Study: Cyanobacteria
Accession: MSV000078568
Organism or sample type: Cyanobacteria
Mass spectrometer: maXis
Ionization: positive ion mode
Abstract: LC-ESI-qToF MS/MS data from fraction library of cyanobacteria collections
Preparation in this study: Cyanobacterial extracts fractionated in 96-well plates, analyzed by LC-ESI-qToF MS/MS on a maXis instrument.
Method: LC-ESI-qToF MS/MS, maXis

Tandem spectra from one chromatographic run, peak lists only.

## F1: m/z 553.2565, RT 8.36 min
m/z:
119.0808; 158.9690; 195.0693; 229.1190; 237.1135; 253.1021; 365.0537; 416.9693; 418.8817; 419.1850; 421.7950; 467.2364; 469.7910; 473.2830; 486.8706; 488.8839; 491.2457; 538.4094; 544.2857; 549.6571; 551.3538; 553.2535
Height:
3; 3; 3; 3; 3; 4; 3; 3; 3; 7; 4; 3; 3; 3; 4; 4; 3; 3; 4; 4; 12; 100

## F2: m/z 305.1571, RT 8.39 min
m/z:
112.9884; 121.0653; 130.0512; 137.0262; 138.1304; 145.1073; 169.0586; 180.9468; 203.0349; 222.1386; 241.0833; 247.0749; 263.1805; 271.1208; 274.9982; 285.1129; 294.7025; 303.1035; 303.1495; 303.1882; 303.2297; 305.1578
Height:
7; 8; 7; 7; 7; 10; 7; 7; 8; 7; 6; 7; 6; 7; 7; 15; 6; 6; 6; 6; 12; 100

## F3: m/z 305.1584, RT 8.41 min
m/z:
107.0499; 133.9844; 180.0004; 197.1876; 229.0376; 229.1526; 231.0813; 232.9305; 237.1411; 262.0905; 263.1967; 265.8640; 286.9339; 287.1902; 287.2678; 303.1351; 303.1878; 305.1562
Height:
7; 7; 8; 8; 8; 7; 8; 9; 7; 7; 9; 8; 8; 6; 9; 6; 9; 100

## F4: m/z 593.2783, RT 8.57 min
m/z:
187.1160; 230.0539; 244.1276; 276.9259; 281.0847; 288.9164; 298.1430; 365.1489; 370.8797; 377.8147; 447.2528; 475.3420; 492.2467; 522.3223; 533.2475; 534.2632; 534.3443; 550.2734; 564.2334; 591.3595; 591.4006; 593.2740
Height:
9; 10; 9; 10; 10; 8; 9; 10; 8; 8; 9; 9; 8; 10; 9; 15; 9; 9; 10; 8; 10; 100

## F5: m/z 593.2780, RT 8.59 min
m/z:
253.7770; 321.9154; 351.6794; 355.2377; 355.9283; 433.2347; 460.2386; 474.2292; 477.2453; 487.2485; 488.3518; 491.2059; 492.2475; 505.2195; 525.2901; 533.2498; 534.2525; 540.8322; 550.1240; 590.4408; 591.3567; 593.2746
Height:
3; 3; 3; 3; 3; 3; 6; 4; 4; 4; 3; 5; 4; 7; 3; 12; 12; 3; 3; 3; 6; 100

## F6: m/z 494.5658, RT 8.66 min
m/z:
85.0454; 129.9855; 179.1017; 223.0384; 224.9149; 226.9544; 254.0561; 260.1737; 305.2050; 318.7989; 357.9173; 362.9274; 370.7953; 409.8394; 413.2055; 427.2859; 427.7468; 433.7444; 453.7920; 457.2458; 460.3061; 494.5645
Height:
5; 4; 4; 5; 4; 6; 4; 5; 4; 4; 5; 13; 4; 5; 4; 5; 4; 5; 4; 5; 4; 100

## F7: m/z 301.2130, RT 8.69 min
m/z:
101.0574; 135.0577; 139.1122; 156.0715; 188.1737; 195.1694; 239.2451; 240.2399; 257.2461; 258.2495; 259.2531; 260.2506; 275.2574; 278.1060; 301.2118
Height:
4; 6; 5; 5; 4; 4; 4; 9; 10; 29; 12; 4; 4; 4; 100

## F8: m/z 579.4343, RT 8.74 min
m/z:
113.1302; 124.0729; 127.0344; 177.0540; 240.2405; 298.2838; 301.2094; 301.8416; 302.2143; 303.2161; 309.0905; 313.2120; 335.0954; 419.3094; 433.2802; 447.3157; 460.3487; 545.3216; 576.2360; 576.8859; 577.4145; 579.4323
Height:
6; 5; 5; 6; 5; 6; 100; 5; 15; 12; 5; 5; 6; 8; 5; 5; 6; 6; 5; 7; 10; 65

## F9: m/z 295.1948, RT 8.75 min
m/z:
103.0741; 111.0862; 123.1174; 125.0948; 139.1451; 159.0844; 160.1325; 163.1491; 219.2165; 223.2048; 239.2354; 254.1586; 257.0850; 257.2467; 275.2260; 293.2365; 295.1922
Height:
6; 4; 5; 3; 3; 3; 7; 3; 3; 3; 16; 4; 3; 100; 6; 6; 12

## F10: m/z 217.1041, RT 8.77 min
m/z:
98.9932; 107.0519; 129.9899; 141.9812; 163.0930; 166.1137; 174.9680; 201.0744; 215.1275; 217.1046
Height:
9; 8; 7; 5; 9; 8; 7; 6; 12; 100

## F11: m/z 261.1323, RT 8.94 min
m/z:
52.9625; 99.9620; 130.9698; 165.0753; 184.1332; 205.1161; 223.0116; 249.1596; 259.0790; 259.1161; 259.2850; 261.1312
Height:
4; 4; 4; 6; 5; 4; 5; 5; 11; 7; 4; 100

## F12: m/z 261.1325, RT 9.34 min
m/z:
94.0642; 117.1061; 199.1459; 219.0968; 221.1490; 226.1492; 237.1043; 243.2296; 259.0888; 259.1085; 259.2800; 261.1306
Height:
4; 5; 4; 4; 6; 5; 5; 5; 5; 8; 7; 100

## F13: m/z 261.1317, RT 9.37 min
m/z:
128.9686; 145.1745; 153.0208; 165.1763; 199.1319; 201.0886; 203.0690; 215.1787; 217.8818; 235.0890; 251.1838; 259.1115; 259.1502; 259.2790; 261.1322
Height:
4; 4; 3; 3; 3; 4; 5; 3; 4; 4; 5; 13; 3; 4; 100

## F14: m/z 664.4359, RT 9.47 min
m/z:
147.0846; 205.1245; 209.1087; 226.9507; 232.1260; 243.0836; 273.2747; 324.8857; 351.2872; 371.1536; 386.2367; 393.2295; 430.9134; 468.7990; 595.4749; 598.3729; 644.4652; 653.9377; 661.3587; 661.4521; 661.9625; 664.4362
Height:
9; 9; 9; 24; 11; 10; 9; 10; 9; 11; 10; 10; 9; 10; 10; 9; 9; 13; 14; 12; 14; 100

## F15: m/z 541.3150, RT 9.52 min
m/z:
121.0893; 177.1068; 181.0752; 205.0590; 213.0991; 265.9602; 270.9764; 287.1528; 299.1847; 362.9270; 446.0786; 456.3047; 473.2089; 475.3040; 480.4864; 493.3245; 505.3457; 507.7997; 508.2921; 539.2797; 539.3238; 541.3134
Height:
3; 4; 3; 3; 3; 5; 4; 3; 3; 3; 3; 3; 3; 3; 3; 4; 3; 4; 3; 8; 5; 100

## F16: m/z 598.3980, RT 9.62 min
m/z:
158.9639; 189.0838; 226.9478; 257.2188; 263.1320; 270.9896; 284.2598; 310.8668; 314.1847; 324.3657; 358.2823; 362.9265; 365.2245; 461.2626; 530.4403; 565.1104; 588.4150; 595.3804; 595.8538; 595.9222; 596.3824; 598.3970
Height:
6; 7; 8; 7; 7; 7; 6; 6; 6; 7; 7; 11; 7; 7; 8; 6; 6; 39; 13; 13; 35; 100

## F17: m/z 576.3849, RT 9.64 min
m/z:
157.0826; 177.1149; 234.1867; 331.1795; 353.3159; 417.3148; 439.7479; 439.9172; 442.8712; 464.8819; 497.4272; 542.0222; 553.3494; 565.3867; 573.3409; 573.3986; 573.9080; 574.2894; 574.4123; 574.5269; 574.7321; 576.3823
Height:
5; 5; 5; 4; 5; 5; 6; 5; 11; 4; 5; 5; 4; 5; 6; 6; 9; 5; 12; 4; 5; 100

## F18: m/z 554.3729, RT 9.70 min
m/z:
177.1070; 210.1116; 223.1335; 235.1165; 276.9225; 296.3209; 388.0964; 416.7987; 439.3247; 496.0965; 511.7778; 528.9841; 529.4969; 540.5035; 543.8865; 544.3647; 551.3538; 551.8358; 551.8864; 552.3590; 552.5726; 554.3683
Height:
8; 12; 10; 8; 11; 8; 9; 8; 10; 9; 9; 8; 10; 9; 11; 10; 21; 19; 9; 25; 9; 100

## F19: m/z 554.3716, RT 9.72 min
m/z:
90.0600; 100.0775; 133.9844; 141.1620; 144.0759; 177.1149; 217.9230; 225.8650; 232.1293; 265.1441; 358.2788; 411.9250; 510.9722; 511.8949; 528.0050; 543.8901; 550.7169; 551.2706; 551.3505; 551.9038; 552.3616; 554.3722
Height:
8; 6; 6; 8; 6; 7; 7; 8; 19; 7; 7; 7; 6; 6; 7; 6; 8; 6; 33; 10; 32; 100

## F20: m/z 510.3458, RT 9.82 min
m/z:
166.0918; 226.9536; 295.2118; 306.8947; 330.8644; 358.2674; 358.7648; 373.2158; 439.1535; 441.3379; 442.2303; 442.9571; 471.1031; 499.3512; 500.3699; 507.3210; 507.3987; 507.8062; 507.8643; 508.3291; 508.5808; 510.3454
Height:
7; 7; 6; 13; 6; 6; 6; 6; 11; 7; 6; 7; 6; 10; 6; 19; 7; 11; 8; 17; 100; 79

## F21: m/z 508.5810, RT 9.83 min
m/z:
168.9396; 181.0566; 218.0552; 226.9503; 240.2682; 254.1384; 306.9005; 314.2589; 336.8025; 373.2156; 383.1562; 396.2903; 437.2371; 438.2489; 441.2748; 442.1532; 449.7815; 491.4792; 499.8580; 505.3877; 505.8070; 508.5799
Height:
11; 11; 8; 17; 11; 9; 11; 9; 9; 10; 9; 9; 9; 19; 9; 9; 10; 10; 13; 12; 8; 100

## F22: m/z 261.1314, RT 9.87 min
m/z:
135.0417; 153.9086; 215.0243; 238.9469; 259.1167; 259.1501; 259.2714; 261.1315
Height:
3; 4; 4; 4; 10; 3; 4; 100

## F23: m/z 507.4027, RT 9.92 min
m/z:
209.1156; 221.1863; 222.1902; 226.9564; 280.2004; 293.2091; 306.8979; 313.1953; 352.9046; 363.2899; 364.2943; 379.2787; 393.2931; 394.2923; 396.2817; 405.2957; 437.2365; 441.3334; 489.3846; 502.8797; 504.9974; 507.4005
Height:
3; 7; 3; 3; 3; 4; 4; 4; 3; 4; 4; 4; 9; 3; 3; 6; 3; 3; 5; 3; 3; 100

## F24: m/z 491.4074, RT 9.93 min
m/z:
90.9764; 242.2870; 271.1111; 290.8003; 293.2115; 342.2669; 351.1682; 393.2970; 417.3403; 453.3142; 454.3168; 459.8109; 471.7927; 481.8031; 488.2330; 488.3248; 488.5013; 488.8533; 489.2477; 489.5224; 489.7954; 491.4048
Height:
18; 20; 18; 21; 17; 18; 18; 18; 20; 60; 32; 21; 21; 18; 18; 23; 19; 18; 21; 18; 23; 100

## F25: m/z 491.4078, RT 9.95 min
m/z:
91.9776; 137.1334; 235.0279; 242.2889; 277.1874; 338.6715; 352.9118; 354.7837; 376.4539; 418.3404; 430.8392; 453.3105; 453.7690; 454.3109; 455.3067; 488.3359; 488.8246; 489.2850; 489.3927; 489.4428; 489.8358; 491.4053
Height:
12; 10; 10; 11; 11; 10; 10; 11; 11; 18; 10; 47; 10; 23; 33; 20; 36; 37; 21; 13; 15; 100

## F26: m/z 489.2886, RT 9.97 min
m/z:
233.1298; 235.1227; 255.1103; 453.3103; 454.3121; 455.3088; 456.3131; 487.3236; 489.2854
Height:
7; 7; 4; 100; 31; 29; 7; 5; 85

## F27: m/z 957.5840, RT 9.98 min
m/z:
226.9526; 233.1299; 255.1092; 453.3104; 454.3126; 455.3092; 456.3116; 489.2866; 490.2863; 491.2837; 492.2849; 493.2816; 494.2809
Height:
4; 7; 6; 77; 22; 25; 5; 100; 21; 61; 20; 12; 4

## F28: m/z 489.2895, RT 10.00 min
m/z:
233.1300; 453.3102; 454.3152; 455.3097; 456.3082; 487.3234; 489.2855
Height:
7; 100; 33; 25; 7; 5; 74

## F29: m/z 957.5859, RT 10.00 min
m/z:
140.1045; 164.0068; 226.9508; 233.1248; 255.1113; 257.1098; 345.9179; 417.3325; 453.3092; 454.3122; 454.9711; 455.3069; 456.3122; 489.2870; 489.5340; 490.2891; 491.2845; 492.2871; 492.3531; 493.2785; 494.5620; 495.5562
Height:
3; 3; 7; 5; 11; 3; 4; 8; 88; 29; 3; 31; 13; 100; 4; 28; 76; 29; 4; 31; 6; 6

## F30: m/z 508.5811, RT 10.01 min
m/z:
166.0881; 170.0667; 184.8874; 213.9921; 226.9511; 256.2973; 257.3051; 268.3033; 289.9251; 294.7913; 306.8906; 363.9212; 371.1544; 405.3029; 408.8043; 438.2322; 442.2888; 443.1581; 466.3246; 505.0418; 506.5278; 508.5779
Height:
7; 6; 6; 6; 7; 8; 6; 7; 8; 7; 7; 8; 10; 8; 7; 8; 7; 6; 7; 7; 9; 100

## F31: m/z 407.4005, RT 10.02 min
m/z:
46.0287; 106.0883; 134.9952; 149.0244; 182.0783; 209.1256; 209.2001; 210.2022; 251.1900; 269.9521; 270.9143; 272.9688; 275.2391; 291.2831; 326.8797; 339.1734; 388.9121; 389.3852; 405.1426; 405.1785; 405.2652; 407.3989
Height:
2; 2; 2; 2; 2; 2; 16; 5; 2; 2; 2; 2; 2; 2; 2; 2; 2; 7; 2; 3; 2; 100

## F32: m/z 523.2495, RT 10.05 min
m/z:
135.1109; 149.1289; 181.1906; 226.9518; 237.1124; 270.3163; 289.0651; 319.9080; 321.3085; 362.1959; 388.8510; 396.1794; 415.3238; 451.2966; 453.3163; 487.1384; 487.2698; 488.2768; 489.2690; 490.2733; 491.2610; 523.2482
Height:
6; 8; 7; 8; 10; 8; 8; 7; 6; 7; 6; 7; 11; 16; 6; 7; 98; 45; 40; 27; 7; 100

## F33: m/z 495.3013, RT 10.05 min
m/z:
158.9615; 195.1388; 226.9507; 232.1171; 242.2807; 269.2039; 299.2332; 313.1521; 318.7947; 360.3196; 362.9253; 407.8834; 413.2671; 414.2684; 429.3576; 453.3637; 459.7809; 463.2954; 479.7358; 492.3091; 493.2218; 495.2973
Height:
2; 3; 9; 3; 2; 3; 2; 3; 3; 2; 5; 2; 3; 4; 3; 3; 3; 2; 2; 3; 2; 100

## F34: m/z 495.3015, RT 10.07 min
m/z:
226.9524; 241.1483; 270.3187; 281.8091; 288.9163; 294.7881; 294.9417; 358.1546; 362.9232; 415.2805; 441.4046; 451.3701; 453.7777; 470.4125; 472.9021; 489.7910; 493.3144; 493.7897; 495.2987
Height:
17; 4; 4; 4; 4; 8; 4; 4; 7; 4; 4; 5; 4; 3; 4; 4; 3; 5; 100

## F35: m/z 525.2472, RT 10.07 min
m/z:
184.8855; 195.1344; 267.0926; 269.0851; 270.3159; 451.2938; 452.2979; 453.2929; 487.2701; 488.2746; 489.2681; 490.2707; 491.2663; 522.5980; 523.2469; 523.5986; 525.2464
Height:
4; 4; 7; 4; 6; 21; 6; 9; 60; 15; 47; 10; 5; 100; 69; 43; 87

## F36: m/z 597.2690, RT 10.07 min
m/z:
113.0181; 125.1042; 186.8820; 206.1065; 272.0951; 325.1155; 326.1207; 489.2777; 490.2690; 523.3175; 525.2402; 526.3094; 527.2388; 528.2964; 559.2913; 560.2943; 561.2847; 562.2891; 563.2790; 595.2680; 595.3817; 597.2666
Height:
7; 6; 6; 6; 7; 38; 11; 7; 7; 11; 9; 6; 18; 7; 45; 18; 29; 19; 13; 100; 36; 78

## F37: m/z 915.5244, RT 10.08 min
m/z:
301.1404; 302.1461; 413.2658; 414.2693; 415.2706; 451.2968; 485.2560; 487.2736; 488.2705; 489.2704; 522.5955; 523.2485; 524.2485; 525.2457; 526.2462; 527.2457; 528.2435
Height:
5; 4; 100; 27; 4; 9; 3; 5; 4; 5; 3; 18; 5; 24; 5; 6; 6

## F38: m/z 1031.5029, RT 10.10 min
m/z:
269.0895; 451.2948; 452.2981; 453.2923; 454.2942; 487.2711; 488.2742; 489.2687; 490.2709; 491.2654; 492.2695; 523.2485; 524.2511; 525.2458; 526.2490; 527.2430; 528.2449; 529.2421
Height:
5; 30; 13; 24; 10; 39; 15; 58; 26; 19; 6; 26; 17; 100; 41; 69; 18; 16

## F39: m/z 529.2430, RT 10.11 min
m/z:
233.0635; 267.0894; 269.0909; 271.0950; 273.1103; 401.6770; 451.2922; 452.2947; 453.2915; 454.2937; 485.2277; 488.2716; 489.2688; 490.2708; 491.2643; 492.2687; 493.2754; 521.2111; 525.2443; 526.2473; 527.2438; 529.2426
Height:
3; 4; 5; 3; 4; 3; 4; 7; 10; 5; 4; 7; 34; 35; 40; 13; 6; 5; 4; 27; 100; 12

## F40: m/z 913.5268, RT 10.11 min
m/z:
134.9652; 181.9065; 269.0961; 301.1399; 331.0599; 342.0863; 343.1325; 413.2644; 414.2697; 416.2096; 485.2474; 489.2831; 491.2729; 505.4311; 507.9578; 512.2054; 523.2531; 525.2467; 526.2478; 527.2312; 592.2257; 697.1727
Height:
7; 6; 6; 12; 6; 6; 5; 100; 10; 6; 6; 8; 5; 5; 6; 6; 24; 25; 10; 11; 5; 7

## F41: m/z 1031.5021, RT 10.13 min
m/z:
251.0796; 271.0815; 289.0738; 291.0674; 451.2925; 452.2931; 453.2917; 454.2983; 487.2684; 488.2699; 489.2685; 490.2736; 491.2662; 492.2708; 523.2462; 524.2512; 525.2444; 526.2480; 527.2450; 528.2410; 529.2421; 530.2328
Height:
8; 10; 7; 10; 55; 19; 18; 14; 35; 20; 64; 25; 25; 10; 41; 25; 100; 60; 59; 33; 21; 11

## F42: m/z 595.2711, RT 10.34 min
m/z:
226.9533; 249.0748; 252.8743; 325.1180; 326.1182; 327.1157; 361.0933; 451.2896; 456.8328; 489.2669; 524.2479; 525.2447; 525.2843; 527.2390; 528.2727; 559.2949; 560.2967; 561.2917; 562.2992; 563.2960; 593.3596; 595.2690
Height:
4; 3; 4; 10; 4; 4; 6; 3; 3; 3; 3; 8; 7; 4; 3; 39; 7; 25; 3; 3; 3; 100

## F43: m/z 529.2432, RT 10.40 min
m/z:
173.0620; 199.2132; 253.0748; 255.0967; 273.1892; 291.0716; 292.0741; 293.0681; 452.2967; 453.2928; 454.2892; 487.3268; 488.2707; 489.2679; 490.2692; 491.2684; 492.2671; 525.2407; 526.2461; 527.2422; 527.3448; 529.2408
Height:
3; 3; 5; 6; 4; 4; 4; 5; 5; 11; 5; 4; 11; 36; 40; 28; 8; 5; 44; 100; 4; 9

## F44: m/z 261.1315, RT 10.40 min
m/z:
122.9779; 139.0065; 186.1723; 219.1055; 259.0755; 259.1145; 259.1497; 261.1301
Height:
5; 4; 4; 4; 3; 4; 5; 100

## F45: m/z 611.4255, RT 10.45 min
m/z:
146.1207; 200.9502; 201.8597; 207.1104; 254.8845; 257.0785; 320.8590; 362.9271; 404.9062; 465.3495; 467.3222; 473.5771; 473.7418; 475.7495; 479.3289; 498.7861; 535.0847; 540.8780; 590.1495; 591.4412; 609.4626; 611.4224
Height:
9; 13; 8; 8; 8; 9; 12; 8; 8; 9; 10; 9; 8; 8; 8; 9; 8; 9; 10; 10; 10; 100

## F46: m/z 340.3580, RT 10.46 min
m/z:
207.0932; 279.2655; 303.3058; 325.2087; 338.1150; 338.2357; 338.3391; 340.3571
Height:
5; 5; 6; 5; 6; 5; 7; 100

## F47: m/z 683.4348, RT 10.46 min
m/z:
119.0894; 167.0076; 200.9530; 213.1108; 226.9551; 265.1277; 265.9644; 322.8728; 346.7957; 352.9155; 356.9425; 364.9318; 410.8671; 430.9088; 450.8329; 481.9075; 481.9818; 613.3221; 614.3462; 650.4005; 681.4728; 683.4365
Height:
9; 8; 16; 9; 23; 11; 9; 9; 9; 10; 11; 8; 8; 11; 9; 12; 9; 15; 10; 11; 10; 100

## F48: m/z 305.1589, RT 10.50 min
m/z:
163.1312; 266.0586; 303.1058; 303.1445; 305.1583
Height:
5; 6; 11; 7; 100

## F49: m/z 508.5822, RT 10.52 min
m/z:
129.9900; 189.0183; 190.8973; 209.1952; 216.9316; 226.9467; 256.3038; 284.3305; 306.8963; 371.1611; 379.3713; 405.3111; 413.0164; 437.2354; 439.1484; 441.2943; 442.8704; 463.7969; 487.8153; 500.8555; 506.5804; 508.5811
Height:
5; 5; 6; 6; 5; 8; 7; 6; 18; 9; 7; 5; 5; 5; 5; 11; 5; 5; 5; 7; 5; 100

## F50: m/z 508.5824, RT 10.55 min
m/z:
133.9845; 137.1312; 216.9225; 226.9472; 266.2830; 306.8917; 308.8898; 357.1611; 372.1688; 395.7244; 406.9719; 427.2944; 437.2302; 437.3541; 441.2945; 442.3033; 442.8361; 442.8657; 443.2969; 478.2757; 506.3553; 508.5821
Height:
3; 3; 3; 6; 3; 3; 5; 3; 3; 3; 3; 3; 5; 3; 25; 5; 3; 3; 7; 4; 4; 100

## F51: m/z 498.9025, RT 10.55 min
m/z:
90.9784; 120.9407; 158.9662; 184.8870; 226.9515; 227.9518; 319.1363; 320.8699; 335.9686; 362.9293; 384.3029; 388.8616; 431.0753; 456.2163; 463.1931; 463.2916; 467.7876; 495.5695; 496.5762; 496.8418; 497.2773; 497.3197
Height:
8; 7; 13; 16; 100; 15; 9; 7; 7; 13; 7; 7; 9; 8; 8; 9; 7; 22; 8; 10; 7; 9

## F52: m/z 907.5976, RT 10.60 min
m/z:
226.9506; 294.9428; 315.1558; 430.9185; 441.2967; 442.3012; 453.3072; 454.3163; 455.3084; 489.2879; 490.2910; 491.2843; 492.2882; 493.2763; 770.8607
Height:
8; 4; 6; 4; 100; 22; 10; 3; 4; 46; 12; 20; 7; 7; 5

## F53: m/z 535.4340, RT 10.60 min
m/z:
235.1279; 266.1883; 266.9845; 280.2040; 285.2990; 348.8629; 361.2303; 368.9155; 433.3284; 435.3680; 453.1768; 453.7894; 461.2796; 469.3657; 470.3730; 532.3074; 532.3569; 533.3226; 533.3686; 533.4130; 533.8125; 535.4340
Height:
30; 20; 19; 19; 24; 19; 19; 20; 64; 19; 20; 29; 19; 69; 29; 19; 20; 25; 33; 25; 19; 100

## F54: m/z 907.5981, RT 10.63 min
m/z:
158.9662; 226.9532; 227.9532; 362.9260; 430.9210; 441.2975; 441.3501; 442.2978; 447.9262; 453.3158; 454.3168; 489.2915; 490.2946; 491.2810; 498.8968; 614.1769; 634.8780; 637.0901; 702.8873; 903.2250; 903.5783; 904.5665
Height:
16; 81; 15; 16; 16; 100; 12; 32; 11; 22; 20; 52; 14; 23; 22; 11; 22; 13; 18; 12; 19; 12

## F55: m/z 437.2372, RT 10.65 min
m/z:
132.9887; 184.8900; 223.0922; 252.8638; 254.8718; 313.1696; 320.8676; 349.1160; 369.2025; 434.2119; 434.2856; 435.2127; 435.2417; 435.2946; 437.2375
Height:
7; 8; 7; 7; 6; 7; 12; 7; 8; 6; 15; 7; 8; 6; 100

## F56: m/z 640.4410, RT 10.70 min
m/z:
226.9475; 243.1797; 255.2277; 265.0045; 268.9686; 294.9416; 301.0604; 311.3021; 362.9218; 368.0750; 444.0088; 495.5287; 498.9282; 508.9178; 575.3042; 575.3806; 629.4589; 634.9063; 637.2726; 637.4584; 638.3461; 640.4401
Height:
28; 15; 12; 15; 14; 26; 16; 12; 12; 14; 20; 17; 13; 13; 13; 14; 12; 14; 14; 18; 16; 100

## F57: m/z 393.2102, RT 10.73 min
m/z:
149.0560; 158.9598; 167.0281; 204.0116; 221.0660; 225.1117; 226.9477; 256.9635; 274.1407; 325.0543; 346.7993; 391.1485; 391.2104; 393.2088
Height:
8; 15; 7; 8; 8; 8; 10; 9; 7; 6; 6; 7; 9; 100

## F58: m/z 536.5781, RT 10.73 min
m/z:
102.0860; 140.9373; 171.0674; 184.8874; 265.9635; 280.1541; 337.0143; 340.3656; 365.0420; 381.0047; 382.4045; 417.3470; 419.2194; 453.7850; 469.3497; 489.3282; 501.2872; 501.3451; 511.3138; 519.2424; 533.3688; 536.5774
Height:
8; 11; 8; 8; 17; 10; 8; 8; 8; 10; 8; 8; 9; 12; 8; 9; 36; 8; 8; 10; 8; 100

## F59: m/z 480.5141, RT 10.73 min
m/z:
142.0666; 168.8930; 237.1838; 258.2636; 284.2913; 308.8839; 320.8603; 344.8821; 345.9066; 411.1172; 414.2182; 417.3186; 439.1324; 440.3260; 441.2967; 442.2983; 477.2396; 477.3080; 478.2096; 478.3199; 478.4621; 480.5116
Height:
22; 18; 16; 15; 18; 16; 16; 15; 14; 18; 15; 14; 16; 20; 100; 52; 14; 15; 15; 23; 18; 65

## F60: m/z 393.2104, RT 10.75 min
m/z:
129.9902; 147.0895; 149.0219; 226.9499; 230.0175; 298.1359; 327.9529; 347.7897; 354.7987; 390.7079; 391.2088; 391.3140; 393.2105
Height:
8; 7; 8; 11; 8; 10; 7; 7; 7; 11; 5; 9; 100

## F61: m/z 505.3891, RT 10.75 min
m/z:
171.0578; 175.0128; 184.8911; 223.0888; 252.8728; 307.2003; 321.8580; 338.1040; 369.3593; 372.1645; 437.1454; 437.2325; 441.2982; 458.3054; 459.2225; 459.2944; 495.6043; 502.4908; 503.2806; 503.4776; 503.8215; 505.3869
Height:
18; 20; 34; 19; 24; 21; 34; 20; 22; 19; 18; 58; 26; 32; 19; 23; 23; 19; 28; 33; 23; 100

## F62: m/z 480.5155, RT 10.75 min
m/z:
141.9480; 184.8983; 187.0642; 209.0368; 212.9133; 253.0671; 257.2719; 270.3119; 375.2154; 412.1268; 424.0008; 441.2936; 442.3017; 443.3036; 456.8366; 459.3072; 469.9030; 477.1571; 477.3078; 477.4876; 477.7834; 480.5134
Height:
13; 18; 13; 13; 13; 19; 26; 14; 19; 15; 14; 74; 31; 13; 15; 18; 14; 13; 13; 15; 37; 100

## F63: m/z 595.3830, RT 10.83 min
m/z:
184.8863; 226.9490; 252.8781; 253.0862; 306.9075; 310.3374; 311.2075; 346.7958; 362.9249; 388.8494; 456.8369; 465.8865; 492.5495; 524.9863; 525.2864; 526.2946; 530.3489; 547.2799; 592.4631; 593.3277; 593.3779; 595.3803
Height:
13; 36; 22; 7; 9; 9; 7; 7; 17; 12; 12; 7; 9; 7; 7; 11; 7; 8; 7; 8; 10; 100
